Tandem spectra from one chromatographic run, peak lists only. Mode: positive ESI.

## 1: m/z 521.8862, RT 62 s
strong (>30%): 505.220 513.370 521.884
medium (5-30%): 89.060 105.069 173.158 191.126 203.160 385.169 449.159
weak (<5%): 59.053 59.059 87.083 115.114 119.051 147.098 159.141 161.116 217.180 422.304 449.134 513.878

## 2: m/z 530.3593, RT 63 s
strong (>30%): 74.098 88.113 281.246 317.271 495.336 495.402 513.340 513.393 513.414
medium (5-30%): 119.083 133.086 257.176 263.236 327.250 409.247 427.261 427.281 459.379 470.289 474.148 512.384 513.306

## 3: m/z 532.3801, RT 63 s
strong (>30%): 532.385
medium (5-30%): 241.180 257.174 343.250 411.271 497.346 515.285 515.352
weak (<5%): 100.112 109.102 155.107 171.104 259.190 262.181 289.180 327.236 327.262 403.236 413.300 427.263 427.276 497.388

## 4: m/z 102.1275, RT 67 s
strong (>30%): 60.048 102.130
medium (5-30%): 58.068 60.085 74.098
weak (<5%): 58.080 61.066 72.082

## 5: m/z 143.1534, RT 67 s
strong (>30%): 143.154
medium (5-30%): 59.063 101.109
weak (<5%): 58.067 60.047 84.082 102.090

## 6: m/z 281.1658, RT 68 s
strong (>30%): 149.024 150.026 151.028
medium (5-30%): 206.090 207.090 281.165
weak (<5%): 57.073 58.075 121.029 122.032 123.033 123.116 135.079 137.070 151.086 169.041 195.118 205.089 225.104 235.241 245.224 263.238

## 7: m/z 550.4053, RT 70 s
strong (>30%): 533.252 550.404
medium (5-30%): 119.086 399.182 515.364 533.381 541.890
weak (<5%): 88.116 101.096 117.088 119.049 133.085 147.099 159.134 161.117 191.126 205.136 265.107 272.258 293.208 413.157 533.402

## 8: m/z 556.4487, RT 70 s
strong (>30%): 503.409 521.420 539.426
medium (5-30%): 100.113 343.265 371.228 379.287 391.358 467.381 485.401
weak (<5%): 89.062 133.089 175.148 281.254 345.281 347.301 361.284 375.366 387.324 407.317 457.410 496.172

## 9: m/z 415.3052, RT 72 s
strong (>30%): 119.086 398.204
medium (5-30%): 120.090 133.065 134.068 135.079 227.200 257.172 263.127 264.131 397.299
weak (<5%): 69.038 107.087 157.105 160.116 199.112 201.128 202.123 207.099 208.102 281.132 397.210

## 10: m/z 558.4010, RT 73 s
strong (>30%): 88.113 499.221 523.422
medium (5-30%): 162.960 487.411 505.432 541.340 541.416 541.440
weak (<5%): 88.078 102.104 102.127 104.105 133.086 162.951 203.162 348.292 393.355 523.301 541.259 541.308 549.908

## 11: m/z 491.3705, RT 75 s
strong (>30%): 491.371
medium (5-30%): 184.072 474.304
weak (<5%): 86.098 100.114 104.109 125.000 166.060 216.126 257.182 260.181 277.212 347.293 349.226 375.104 387.253 431.186 447.343 473.262 473.324 473.351 473.370

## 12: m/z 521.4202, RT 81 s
strong (>30%): 184.073 185.076 503.333
medium (5-30%): 104.108 105.111 125.000
weak (<5%): 86.098 166.062 258.111 338.278 444.261 503.411 519.683

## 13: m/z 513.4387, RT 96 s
strong (>30%): 327.201 328.204 496.395
medium (5-30%): 89.061 133.086 134.089 177.112 460.390 478.395
weak (<5%): 178.116 214.224 221.137 222.140 239.150 257.251 258.252 283.175 284.180 302.279 309.197 310.200 442.371

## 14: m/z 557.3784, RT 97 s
strong (>30%): 372.231 540.419
medium (5-30%): 89.061 133.086 177.111 371.228 522.421 557.375
weak (<5%): 59.063 134.089 178.115 221.138 222.144 257.245 258.251 302.278 327.203 392.361 496.394 499.344 504.406 555.663

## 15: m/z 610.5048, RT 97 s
strong (>30%): 557.455 575.466 593.475 610.505
medium (5-30%): 279.229 389.340 425.341 435.345 461.358 475.382 523.352 539.448
weak (<5%): 277.215 373.350 383.327 391.348 401.344 403.353 417.332 419.349 445.317 550.258

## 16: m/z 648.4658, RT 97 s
strong (>30%): 613.432 648.470
medium (5-30%): 184.073 315.217 329.232 343.249 357.266 527.359 555.386 631.449
weak (<5%): 100.115 257.174 271.187 271.205 285.214 299.223 349.269 441.275 469.306 485.313 518.332 527.308

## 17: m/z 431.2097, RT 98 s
strong (>30%): 431.210
medium (5-30%): 225.044 414.297
weak (<5%): 95.027 140.987 161.074 161.091 172.107 189.043 207.056 225.067 233.110 256.160 258.181 328.221 337.192 349.209 349.225 371.189 396.265 413.284 413.341

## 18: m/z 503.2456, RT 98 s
strong (>30%): 444.276 486.313 503.243
medium (5-30%): 59.063 119.085 161.017 249.110 285.209 286.207 313.276 400.252 443.262 467.377 485.308 486.366
weak (<5%): 104.106 105.068 251.105 297.068 320.282 382.177 406.356

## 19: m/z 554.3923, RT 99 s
strong (>30%): 496.339
medium (5-30%): 184.073 478.330 554.392
weak (<5%): 104.107

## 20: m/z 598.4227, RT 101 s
strong (>30%): 496.339 497.344 525.173 581.243
medium (5-30%): 100.114 184.073 343.192 344.204 393.089 446.221 499.346 518.296 538.255 538.396 538.893 545.447 563.419 563.460 581.165 581.189 581.434 581.458

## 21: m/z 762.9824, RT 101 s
strong (>30%): 762.977
medium (5-30%): 515.312 616.179
weak (<5%): 86.090 104.107 177.119 184.077 242.915 315.208 459.255 478.257 478.330 485.769 496.342 515.809 516.308 518.317 522.352 534.296 555.181 616.155 728.516

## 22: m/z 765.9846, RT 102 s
strong (>30%): 518.322 765.986
medium (5-30%): 459.249
weak (<5%): 104.108 177.114 460.271 496.341 519.330

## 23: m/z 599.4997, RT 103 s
strong (>30%): 59.063 319.192 497.339
medium (5-30%): 101.109 104.107 184.072 219.181 364.193 496.333 496.354 498.345 518.325 539.320 539.358 546.443 564.438 582.451 597.563
weak (<5%): 177.112 217.160

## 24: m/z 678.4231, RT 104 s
strong (>30%): 618.182
medium (5-30%): 526.310 526.807 598.492 617.185 678.428
weak (<5%): 104.109 184.070 374.211 459.251 515.312 518.331 534.285 558.155 559.167 577.167 581.461 616.179 618.295 620.391 636.238 661.343

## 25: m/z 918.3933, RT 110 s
strong (>30%): 638.159 918.400
medium (5-30%): 594.169 656.171
weak (<5%): 498.152 521.139

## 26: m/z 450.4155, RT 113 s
strong (>30%): 88.113 450.413
medium (5-30%): 85.031 391.265 391.289 414.325 415.315 433.157 433.174 433.329
weak (<5%): 226.180 244.997 257.225 307.180 310.169 319.185 397.355 432.345 432.366 433.137 433.222 433.259

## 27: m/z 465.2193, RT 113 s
strong (>30%): 220.124 235.148 331.147
medium (5-30%): 119.086 131.083 197.071 223.148 236.159 237.166 259.012 281.109 313.135 405.203 430.347 448.345 465.219
weak (<5%): 167.061 192.092 222.138 299.116 447.170 447.243

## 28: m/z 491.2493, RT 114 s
strong (>30%): 229.002 435.170
medium (5-30%): 165.031 183.042 379.107
weak (<5%): 117.010 135.020 147.020 159.021 211.131 215.082 417.159

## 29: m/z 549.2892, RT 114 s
strong (>30%): 549.285
medium (5-30%): 59.063 532.278
weak (<5%): 119.085 120.088 133.066 184.074 185.077 229.007 237.163 263.128 264.130 307.107 397.198 398.204 411.192 412.184 435.171 437.196 490.232 493.221 531.351

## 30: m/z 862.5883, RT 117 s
strong (>30%): 532.337 862.587
medium (5-30%): 473.263 827.553
weak (<5%): 315.217 427.269 485.311 513.345 571.383 741.480 769.512 845.339 845.571

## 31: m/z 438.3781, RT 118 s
strong (>30%): 239.149 266.284 284.295 420.286 421.353 438.378
medium (5-30%): 89.061 133.085 177.111 319.197 364.262
weak (<5%): 57.071 71.089 84.084 151.098 155.010 195.122 198.055 379.265 395.257 403.324 421.309

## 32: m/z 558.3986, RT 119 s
strong (>30%): 505.424 523.435 558.396
medium (5-30%): 225.187 261.211 263.237 281.251 417.298 487.415 541.448
weak (<5%): 189.161 243.197 279.231 317.260 347.290 373.241 469.408 473.269 498.225 513.334 523.400 540.331

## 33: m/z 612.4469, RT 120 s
strong (>30%): 559.471 577.481 595.492 612.445
medium (5-30%): 375.361 391.359 435.348
weak (<5%): 100.112 139.113 185.118 277.218 279.233 357.344 393.373 403.355 405.370 417.337 463.383 510.351 511.362 523.451 541.461

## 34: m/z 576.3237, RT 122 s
strong (>30%): 531.275 576.327
medium (5-30%): 88.114 119.087 263.128 397.201
weak (<5%): 88.076 133.065 135.081 235.147 237.162 307.117 411.180 433.151 520.340

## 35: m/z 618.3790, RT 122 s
strong (>30%): 618.376
medium (5-30%): 88.114 531.274
weak (<5%): 88.077 119.086 133.066 263.127 307.117 397.202 533.334 559.160 616.410

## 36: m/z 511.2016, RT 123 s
strong (>30%): 184.073 185.076 493.350
medium (5-30%): 104.108 105.111 125.000 328.294 455.137 511.198
weak (<5%): 86.098 166.063 258.110 327.291 434.275

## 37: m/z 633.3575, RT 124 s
strong (>30%): 616.177
medium (5-30%): 100.114 101.109 102.129 103.087 103.131 119.089 383.193 498.147 531.280 534.208 534.282 555.146 556.155 571.181 573.417 615.173
weak (<5%): 382.194 532.284 533.272 557.158 573.192

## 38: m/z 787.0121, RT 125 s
strong (>30%): 532.338
medium (5-30%): 473.268 510.353 511.360 533.340 787.012
weak (<5%): 104.111 184.070 184.076 203.173 474.289 492.346 521.848 531.276 553.259 554.264 616.176

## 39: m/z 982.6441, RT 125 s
strong (>30%): 452.375 532.338
weak (<5%): 473.266 531.290 533.342 534.341

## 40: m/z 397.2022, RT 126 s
strong (>30%): 119.086 296.197 397.202
medium (5-30%): 91.052 133.064 231.078 263.129 295.192 356.223
weak (<5%): 117.069 135.082 144.087 169.049 175.014 211.139 315.171 337.196 338.252 355.226 356.189 356.260 380.254

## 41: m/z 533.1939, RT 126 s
strong (>30%): 382.184 474.268 533.193
medium (5-30%): 161.096 175.112 231.175 473.264
weak (<5%): 104.108 119.086 146.981 328.292

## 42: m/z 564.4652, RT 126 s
strong (>30%): 433.332 529.426 547.436
medium (5-30%): 397.310 415.322 493.410 506.364 511.413 547.277
weak (<5%): 119.085 185.128 255.209 283.187 291.232 313.252 331.265 379.311 383.339 413.188 463.310 504.311 547.332

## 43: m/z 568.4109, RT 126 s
strong (>30%): 510.357
medium (5-30%): 184.072 492.342 533.214 551.234 568.410
weak (<5%): 104.108 125.000 417.143 417.165 508.288 515.463 527.252 533.415 533.456 533.472

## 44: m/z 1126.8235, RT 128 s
strong (>30%): 532.337
medium (5-30%): 473.255
weak (<5%): 191.126 510.364 530.361 531.368 532.299 533.343 534.341 617.464 617.484 618.473 637.503 638.519 1066.778

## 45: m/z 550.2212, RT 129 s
strong (>30%): 382.185 533.193
medium (5-30%): 119.085 161.096 231.175 533.278
weak (<5%): 120.089 133.065 175.112 263.127 264.131 265.133 398.202 399.207 550.220

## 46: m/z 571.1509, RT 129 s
strong (>30%): 571.149
medium (5-30%): 455.137 511.198
weak (<5%): 372.228 420.139 420.149 441.281 498.338 511.299 511.347 554.392 554.416 569.312

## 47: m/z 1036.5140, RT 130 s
strong (>30%): 531.273 548.299 1036.502
medium (5-30%): 397.199 506.360
weak (<5%): 119.083 133.065 263.132 307.118 411.178 487.237 489.217 504.349 532.273 533.250

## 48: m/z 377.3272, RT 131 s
strong (>30%): 295.195
medium (5-30%): 336.222
weak (<5%): 89.061 195.123 313.204 317.185

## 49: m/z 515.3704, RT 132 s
strong (>30%): 515.372
medium (5-30%): 247.167 265.178 273.183 291.194
weak (<5%): 319.206 411.174 434.399 434.419 450.342 452.416 455.170 455.184 456.295 456.322 462.404 497.432 498.417

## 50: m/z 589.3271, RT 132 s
strong (>30%): 589.328
medium (5-30%): 59.064

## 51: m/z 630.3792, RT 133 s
strong (>30%): 630.380
medium (5-30%): 100.113 119.086 531.276
weak (<5%): 133.065 133.088 177.114 263.127 307.122 397.203 411.176 415.256 416.259 417.261 532.335 533.183 570.294 588.387 589.395 595.494 613.394

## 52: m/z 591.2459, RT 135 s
strong (>30%): 591.246
medium (5-30%): 59.063
weak (<5%): 289.144 339.251 449.197 531.336 556.446 559.392 574.452 589.363

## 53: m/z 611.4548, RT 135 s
strong (>30%): 295.195 551.434 576.466 594.482
medium (5-30%): 184.073 279.234 280.234 355.217 390.344 404.356 524.367 558.460
weak (<5%): 221.145 278.230 313.203 374.354 392.365 402.343 510.367 540.456 593.420 593.465

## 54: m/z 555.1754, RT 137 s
strong (>30%): 555.174
medium (5-30%): 404.165

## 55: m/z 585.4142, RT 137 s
strong (>30%): 133.085 371.227 372.231 568.453
medium (5-30%): 59.063 89.060 134.090 177.111 178.115 465.325
weak (<5%): 221.138 222.142 327.197 354.217 550.448

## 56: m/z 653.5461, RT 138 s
strong (>30%): 653.542
medium (5-30%): 59.063
weak (<5%): 123.094 208.153 295.195 333.201 557.332 593.333 593.394 617.401 617.462 636.274 636.401 650.457 651.314

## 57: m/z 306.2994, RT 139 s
strong (>30%): 89.061 107.071 289.275 306.299
medium (5-30%): 219.178
weak (<5%): 57.073 63.048 71.087 73.065 85.101 88.115 113.060 171.135 222.121 223.092 227.206 264.191 271.163 289.120 289.230

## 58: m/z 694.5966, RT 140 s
strong (>30%): 579.536 634.443 694.598
medium (5-30%): 100.113 633.439 677.397
weak (<5%): 133.085 184.072 335.173 407.250 438.216 505.352 506.351 582.378 616.438 634.341 635.320 656.435

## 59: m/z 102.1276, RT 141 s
strong (>30%): 60.048 102.130
medium (5-30%): 58.068 60.084 74.099
weak (<5%): 53.004 72.083 84.083

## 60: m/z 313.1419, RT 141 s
strong (>30%): 91.056 149.024 313.146
medium (5-30%): 205.085 205.101 295.199 296.219
weak (<5%): 98.973 121.027 239.075 277.221 296.146

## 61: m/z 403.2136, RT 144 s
strong (>30%): 321.209 403.212
medium (5-30%): 343.196 362.234
weak (<5%): 59.062 368.315 386.307

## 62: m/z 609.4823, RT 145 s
strong (>30%): 327.227
medium (5-30%): 609.478
weak (<5%): 184.074 325.199 326.211 489.320 549.351 574.455 591.470 592.470

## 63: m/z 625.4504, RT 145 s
strong (>30%): 625.446
medium (5-30%): 524.369
weak (<5%): 59.063 104.107 184.073 343.203 525.369 526.378 572.464 584.259 617.495

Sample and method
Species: Homo sapiens
Material: postmortem serum
Method: positive mode
Clinical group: Sudden Infant Death Syndrome
Project: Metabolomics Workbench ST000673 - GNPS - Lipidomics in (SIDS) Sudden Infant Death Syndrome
